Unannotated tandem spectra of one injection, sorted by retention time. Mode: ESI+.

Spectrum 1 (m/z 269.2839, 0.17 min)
tall, over 50% at m/z 54.9450 56.9291 99.0421.
medium, 10 to 50% at m/z 55.8930 68.9670 71.0700 88.1160 99.9550 158.0591.
short, up to 10% at m/z 58.9760 69.9011 80.9541 82.0210 83.0431 84.1131 85.0811 103.0101 109.0240 111.1200 112.1490 125.0730 136.1820 137.0760 182.1741 189.2410 193.1160 224.1050 253.2791.

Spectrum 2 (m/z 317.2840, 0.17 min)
tall, over 50% at m/z 81.1070 134.8840 149.0840 163.1821 203.2160 227.1430.
medium, 10 to 50% at m/z 56.8960 69.0040 71.0470 97.0321 107.0640 109.1020 111.0431 121.0911 123.1580 124.9810 164.9881 165.8391 173.0780 175.1090 185.2380 193.1570 202.9120 212.0381 216.9710 229.1831 295.0491 300.9220.

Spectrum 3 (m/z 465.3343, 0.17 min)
tall, over 50% at m/z 360.9651 363.0240.
medium, 10 to 50% at m/z 167.1420 172.0100 179.1910 223.0970 225.1521 245.3060 344.2620 344.7050 345.1461 359.8281 362.0530 373.9810 389.7990 413.2570 430.1200 430.5110 433.0860 449.1240.
short, up to 10% at m/z 196.9741 218.8911 301.3620 317.0791 342.1520 392.8750 431.2431 448.4310.

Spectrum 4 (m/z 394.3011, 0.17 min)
tall, over 50% at m/z 150.8660 151.1690 226.8360 334.0160 377.2630.
medium, 10 to 50% at m/z 81.9760 82.9890 84.9910 100.0231 127.0971 142.9780 148.9120 179.2100 185.2380 193.1600 223.0730 253.1880 282.7250 283.9880 291.2520 292.0500 293.0870 314.1490 317.1860 320.0640 337.8881 350.0310 366.1720.

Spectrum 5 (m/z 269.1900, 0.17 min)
tall, over 50% at m/z 99.0721.
medium, 10 to 50% at m/z 54.9400 56.9160 69.0940.
short, up to 10% at m/z 71.0720 81.0950 83.0710 85.0610 95.0450 107.0570 111.0030 123.1401 125.0581 135.1140 149.1330 167.1950 212.9130.

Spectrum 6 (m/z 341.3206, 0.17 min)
tall, over 50% at m/z 73.0321 91.0550 99.0530.
medium, 10 to 50% at m/z 54.9590 324.9220.
short, up to 10% at m/z 56.9290 71.0531 74.9761 80.9630 83.0450 85.0801 95.0270 96.9811 104.9820 107.0890 109.0411 132.9520 146.9100 148.8290 154.9811 173.1960 175.0610 253.0750 285.2690 313.2541 322.9710 323.3040.

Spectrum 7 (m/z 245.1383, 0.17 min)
tall, over 50% at m/z 57.0310 69.0290 94.9451 120.9941 137.0690 158.9380 177.0940 223.9900 229.0950.
medium, 10 to 50% at m/z 54.9270 58.9790 70.9681 73.0400 81.0790 83.0531 86.0540 93.0880 105.0600 110.9100 112.9880 116.0500 119.0650 123.1271 130.9381 146.9931 161.0150 201.0790 204.0130.

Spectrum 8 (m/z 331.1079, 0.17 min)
tall, over 50% at m/z 98.9510.
medium, 10 to 50% at m/z 91.0291 108.0751 228.9661.
short, up to 10% at m/z 54.9851 56.9841 70.9420 81.0810 89.0040 91.9870 109.0350 117.0440 118.9861 129.0210 146.9620 149.0220 150.1520 161.0970 174.8781 176.9471 185.0710 196.1051 238.1140 241.9611 271.0250 277.0351 296.1250 313.1690.

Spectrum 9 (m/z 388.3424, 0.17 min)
tall, over 50% at m/z 111.0330 128.9720 147.0360.
medium, 10 to 50% at m/z 57.0030 73.0660 80.9740 91.0660 101.0970 102.1130 111.8680 130.0180 148.0670 168.8931 179.0760 202.0051 222.9361 227.1410 228.0330 229.0391 268.8201 285.2010 285.8670 298.9290 301.0120 341.2220 353.1970 356.0851 371.0271.

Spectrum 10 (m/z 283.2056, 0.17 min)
tall, over 50% at m/z 142.1371.
medium, 10 to 50% at m/z 54.8951 88.0680.
short, up to 10% at m/z 56.9581.

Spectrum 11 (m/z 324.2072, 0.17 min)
tall, over 50% at m/z 59.0330.
medium, 10 to 50% at m/z 56.9050 86.9160 100.9451 115.0930 116.9301 122.0751 131.0410 211.8660 226.0570 228.9970 238.1300 249.1571 281.9761.
short, up to 10% at m/z 85.0500 132.8750 137.1340 140.0310 142.1610 159.2000 176.8600 216.0460 221.0590 232.0530 250.2220 261.1540 264.0110 296.0220.

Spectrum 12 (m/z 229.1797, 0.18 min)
tall, over 50% at m/z 100.1001 108.0381.
medium, 10 to 50% at m/z 54.9490 57.0401 69.0470 88.0830 95.1210 105.0740 115.1220 151.0330.
short, up to 10% at m/z 42.9180 67.0150 71.0390 73.0000 89.0810 93.0281 97.0750 99.0571 101.0500 108.9870 111.0480 123.0311 128.9810 141.1341 142.0261 146.9901 159.0701 211.2520.

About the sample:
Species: Homo sapiens
Mass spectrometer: Orbitrap Eclipse
Method: MS/MS in quadrupole linear ion trap
Material: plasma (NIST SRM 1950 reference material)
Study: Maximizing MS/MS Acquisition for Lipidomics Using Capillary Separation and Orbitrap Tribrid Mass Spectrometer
